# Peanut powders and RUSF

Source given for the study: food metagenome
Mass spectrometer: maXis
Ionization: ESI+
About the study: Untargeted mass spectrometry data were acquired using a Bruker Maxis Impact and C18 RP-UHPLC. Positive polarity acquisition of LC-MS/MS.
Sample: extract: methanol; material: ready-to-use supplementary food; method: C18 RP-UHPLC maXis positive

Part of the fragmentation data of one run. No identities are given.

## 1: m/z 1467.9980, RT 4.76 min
Mz = [133.058, 203.085, 204.086, 227.102, 246.143, 274.089, 324.156, 409.245, 437.241, 472.239, 524.273, 569.294, 570.297, 571.300, 656.327, 657.330, 785.372, 898.454, 1289.686, 1290.200, 1290.700, 1467.998]
height = [74, 48, 58, 63, 100, 68, 157, 49, 135, 112, 51, 999, 268, 60, 180, 61, 48, 54, 44, 57, 54, 54]

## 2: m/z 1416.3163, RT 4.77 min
Mz = [173.090, 189.122, 203.085, 228.133, 290.170, 324.155, 326.171, 329.182, 343.161, 369.177, 377.201, 437.240, 478.251, 540.293, 577.322, 616.321, 625.324, 660.847, 661.347, 705.380, 879.461, 978.531]
height = [443, 564, 302, 293, 502, 431, 365, 353, 300, 308, 600, 328, 999, 438, 353, 381, 298, 807, 568, 953, 317, 291]

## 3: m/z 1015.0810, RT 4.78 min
Mz = [86.095, 118.085, 171.075, 171.111, 173.091, 181.095, 189.122, 199.107, 203.083, 216.097, 227.102, 228.133, 243.133, 268.128, 311.171, 324.155, 329.181, 369.177, 441.235, 540.292, 698.364, 968.499]
height = [943, 438, 576, 652, 502, 463, 840, 873, 999, 507, 496, 437, 481, 429, 418, 633, 584, 614, 506, 465, 416, 420]

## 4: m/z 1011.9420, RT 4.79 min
Mz = [86.095, 118.084, 171.075, 171.112, 173.090, 181.096, 189.122, 199.107, 203.083, 215.138, 228.134, 243.133, 274.097, 311.171, 316.167, 324.156, 326.171, 329.182, 369.177, 437.239, 441.235, 512.271]
height = [992, 423, 459, 593, 587, 455, 779, 869, 999, 427, 450, 482, 506, 472, 421, 738, 455, 527, 491, 447, 484, 445]

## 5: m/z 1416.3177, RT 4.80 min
Mz = [173.091, 189.123, 199.106, 203.084, 227.102, 228.134, 290.172, 324.157, 326.170, 329.182, 361.172, 377.204, 437.239, 478.251, 540.292, 577.320, 625.327, 660.848, 661.346, 705.380, 879.461, 978.536]
height = [451, 592, 365, 376, 330, 330, 404, 504, 378, 370, 433, 489, 356, 999, 478, 345, 353, 702, 494, 754, 330, 359]

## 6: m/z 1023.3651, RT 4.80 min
Mz = [86.095, 171.074, 171.112, 173.092, 181.094, 187.144, 189.123, 198.088, 199.105, 201.121, 203.084, 228.134, 272.123, 311.173, 316.170, 324.155, 327.133, 329.183, 369.175, 387.189, 698.356, 705.379]
height = [820, 547, 720, 618, 467, 428, 871, 527, 879, 427, 999, 604, 537, 447, 504, 825, 546, 586, 678, 450, 459, 536]

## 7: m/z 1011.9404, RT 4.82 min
Mz = [86.095, 171.075, 171.112, 173.092, 181.097, 189.122, 198.086, 199.107, 203.084, 216.096, 227.102, 228.133, 243.133, 274.097, 311.171, 324.156, 326.170, 329.182, 369.175, 441.236, 512.274, 540.292]
height = [999, 407, 559, 425, 368, 722, 472, 839, 933, 435, 509, 504, 396, 447, 384, 594, 375, 499, 357, 370, 358, 372]

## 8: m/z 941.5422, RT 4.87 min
Mz = [136.074, 169.132, 181.096, 183.147, 197.127, 211.143, 231.170, 258.108, 275.103, 292.129, 293.132, 421.173, 422.174, 441.307, 617.293, 730.380, 730.955, 731.459, 825.958, 826.460, 882.502, 941.540]
height = [620, 225, 438, 165, 225, 223, 221, 150, 197, 999, 179, 700, 149, 303, 137, 205, 181, 130, 127, 161, 136, 767]

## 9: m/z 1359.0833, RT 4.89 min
Mz = [173.091, 181.096, 189.121, 199.107, 203.083, 290.172, 316.168, 369.176, 377.204, 441.234, 478.250, 705.381, 739.382, 739.881, 740.387, 797.939, 798.440, 860.131, 860.462, 860.795, 1290.189, 1290.697]
height = [420, 466, 674, 451, 999, 486, 391, 433, 451, 455, 704, 558, 575, 487, 457, 489, 558, 616, 606, 475, 578, 534]

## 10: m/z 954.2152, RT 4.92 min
Mz = [86.095, 171.075, 181.096, 189.121, 199.107, 203.084, 204.084, 215.138, 227.103, 274.091, 311.170, 324.154, 326.171, 329.181, 512.270, 568.299, 702.053, 707.720, 708.055, 708.382, 797.937, 798.436]
height = [977, 388, 528, 703, 833, 949, 384, 426, 970, 800, 453, 368, 999, 412, 370, 410, 449, 454, 503, 483, 528, 639]

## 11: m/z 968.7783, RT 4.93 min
Mz = [86.095, 171.075, 171.111, 173.091, 189.122, 198.086, 199.106, 203.084, 216.097, 227.102, 268.129, 274.095, 316.167, 324.155, 329.180, 701.714, 702.049, 707.721, 708.053, 708.383, 739.386, 798.436]
height = [768, 404, 523, 406, 523, 340, 781, 999, 338, 632, 352, 395, 441, 400, 393, 400, 529, 481, 491, 366, 411, 470]

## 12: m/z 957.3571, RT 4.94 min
Mz = [86.095, 136.075, 171.113, 181.095, 189.123, 197.128, 198.084, 199.107, 203.084, 215.138, 227.102, 274.094, 326.170, 329.182, 340.162, 342.179, 441.233, 655.332, 702.051, 707.716, 708.052, 798.434]
height = [924, 578, 356, 460, 561, 426, 361, 739, 999, 404, 778, 481, 696, 495, 390, 364, 368, 397, 512, 425, 357, 354]

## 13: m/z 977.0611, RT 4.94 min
Mz = [70.065, 86.095, 136.074, 171.111, 175.087, 181.096, 189.122, 199.106, 203.084, 215.137, 217.131, 274.093, 316.166, 345.143, 369.178, 426.233, 701.715, 702.052, 707.728, 708.050, 797.939, 798.433]
height = [420, 826, 506, 549, 347, 440, 349, 733, 999, 347, 388, 446, 372, 370, 367, 419, 361, 455, 403, 356, 371, 419]

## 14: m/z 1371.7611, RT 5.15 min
Mz = [226.117, 227.102, 326.170, 340.157, 453.247, 455.258, 475.223, 476.224, 583.325, 584.328, 603.281, 635.356, 638.355, 653.364, 654.360, 933.538, 1032.612, 1057.545, 1058.556, 1059.554, 1060.547, 1156.613]
height = [88, 241, 309, 115, 250, 102, 999, 194, 435, 137, 202, 120, 128, 563, 166, 88, 151, 805, 430, 208, 97, 92]

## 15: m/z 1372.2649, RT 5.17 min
Mz = [204.085, 226.116, 227.103, 296.194, 326.169, 337.220, 340.164, 453.245, 475.224, 476.221, 583.325, 584.324, 635.347, 638.349, 653.367, 654.365, 908.492, 1032.611, 1033.633, 1057.543, 1058.552, 1059.550]
height = [136, 255, 460, 145, 360, 145, 169, 299, 999, 171, 588, 306, 166, 212, 396, 249, 136, 247, 141, 873, 442, 267]

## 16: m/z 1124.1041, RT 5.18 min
Mz = [136.074, 169.131, 197.127, 199.107, 217.133, 227.100, 249.123, 296.196, 326.170, 340.159, 342.180, 365.218, 395.264, 409.247, 455.265, 475.224, 476.228, 583.325, 584.330, 638.354, 1032.613, 1057.544]
height = [217, 246, 226, 223, 191, 622, 197, 436, 559, 302, 342, 248, 257, 217, 341, 999, 230, 957, 296, 363, 295, 417]

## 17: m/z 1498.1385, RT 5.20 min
Mz = [199.109, 227.101, 296.197, 326.167, 327.178, 342.180, 455.266, 457.269, 472.293, 475.222, 476.224, 477.218, 555.329, 583.324, 584.329, 603.281, 638.357, 728.384, 1032.604, 1057.546, 1058.550, 1059.555]
height = [112, 484, 110, 400, 97, 110, 177, 254, 125, 999, 217, 122, 101, 425, 257, 140, 185, 93, 164, 538, 298, 92]

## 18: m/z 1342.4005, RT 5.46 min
Mz = [201.120, 227.101, 296.194, 326.170, 340.162, 365.219, 409.244, 455.266, 463.253, 475.157, 475.226, 476.229, 583.323, 584.331, 638.347, 707.378, 968.530, 1032.618, 1033.616, 1057.543, 1058.539, 1071.587]
height = [110, 449, 135, 373, 135, 121, 171, 166, 140, 146, 999, 307, 642, 270, 304, 133, 115, 345, 165, 379, 258, 159]

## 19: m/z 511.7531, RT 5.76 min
Mz = [95.085, 123.114, 147.114, 149.130, 170.996, 201.005, 203.180, 215.174, 261.027, 271.057, 275.006, 279.038, 293.016, 335.027, 347.070, 407.085, 425.096, 481.084, 482.088, 491.236, 500.246, 500.744]
height = [116, 116, 147, 134, 132, 132, 130, 104, 655, 133, 257, 305, 107, 439, 110, 175, 194, 999, 313, 204, 534, 257]

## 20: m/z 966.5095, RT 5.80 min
Mz = [72.080, 86.096, 120.080, 126.052, 181.098, 185.089, 187.141, 199.106, 203.081, 216.097, 227.099, 244.131, 324.151, 327.169, 480.249, 507.136, 702.380, 707.719, 739.396, 769.086, 954.030, 966.513]
height = [160, 139, 113, 113, 169, 108, 107, 212, 278, 146, 113, 118, 195, 106, 102, 198, 166, 108, 103, 111, 135, 999]

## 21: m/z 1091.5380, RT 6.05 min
Mz = [70.064, 72.079, 507.131, 783.427, 1091.539]
height = [37, 35, 104, 36, 999]

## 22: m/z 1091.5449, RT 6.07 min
Mz = [284.121, 442.997, 507.133, 1091.546]
height = [60, 44, 79, 999]

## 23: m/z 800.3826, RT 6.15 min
Mz = [152.068, 170.081, 171.080, 188.084, 220.031, 294.068, 335.258, 336.259, 340.162, 350.148, 368.158, 476.279, 536.273, 537.277, 554.290, 555.290, 556.293, 584.298, 602.303, 620.315, 765.385, 782.367]
height = [268, 77, 54, 55, 92, 82, 999, 97, 58, 62, 57, 79, 221, 114, 761, 201, 66, 157, 71, 56, 59, 52]

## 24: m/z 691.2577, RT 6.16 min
Mz = [691.259]
height = [999]

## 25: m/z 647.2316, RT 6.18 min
Mz = [644.019, 647.231]
height = [37, 999]

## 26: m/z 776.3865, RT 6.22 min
Mz = [122.057, 140.068, 152.066, 170.078, 188.089, 206.099, 220.034, 294.073, 311.256, 312.260, 350.145, 437.192, 438.194, 512.282, 530.289, 531.290, 560.297, 578.304, 579.327, 740.360, 758.367, 776.389]
height = [107, 104, 168, 129, 129, 78, 86, 129, 999, 278, 92, 237, 66, 220, 822, 370, 166, 74, 78, 71, 86, 91]

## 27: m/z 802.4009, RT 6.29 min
Mz = [122.057, 142.025, 152.069, 188.095, 220.036, 250.047, 268.056, 286.066, 337.273, 338.277, 339.281, 430.113, 448.121, 466.130, 556.302, 557.307, 586.313, 604.323, 605.327, 766.375, 784.376, 802.396]
height = [20, 16, 73, 22, 251, 54, 24, 19, 999, 202, 41, 25, 16, 38, 119, 20, 29, 18, 22, 17, 18, 23]

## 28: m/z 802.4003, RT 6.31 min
Mz = [122.058, 123.114, 142.024, 220.035, 221.041, 250.046, 263.231, 268.053, 286.070, 294.071, 337.272, 338.277, 339.277, 430.112, 466.130, 478.303, 556.303, 557.301, 586.318, 604.319, 766.389, 802.408]
height = [39, 28, 23, 406, 38, 119, 27, 28, 39, 25, 999, 295, 27, 51, 74, 25, 114, 41, 34, 22, 22, 23]

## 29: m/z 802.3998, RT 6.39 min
Mz = [122.058, 134.057, 140.069, 152.068, 170.079, 188.089, 220.035, 294.070, 337.272, 338.276, 478.291, 538.291, 539.294, 556.302, 557.308, 558.307, 568.303, 586.311, 587.317, 604.324, 766.378, 802.399]
height = [79, 45, 99, 275, 55, 102, 120, 61, 999, 229, 65, 239, 89, 980, 329, 45, 46, 169, 59, 99, 80, 86]

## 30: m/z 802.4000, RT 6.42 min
Mz = [122.057, 140.069, 152.068, 170.080, 188.091, 206.101, 220.034, 294.072, 337.273, 338.275, 350.145, 538.293, 539.294, 556.303, 557.306, 558.306, 568.300, 586.313, 587.320, 604.323, 784.385, 802.396]
height = [59, 113, 177, 74, 72, 45, 123, 77, 985, 236, 50, 226, 61, 999, 303, 56, 44, 171, 47, 68, 42, 64]
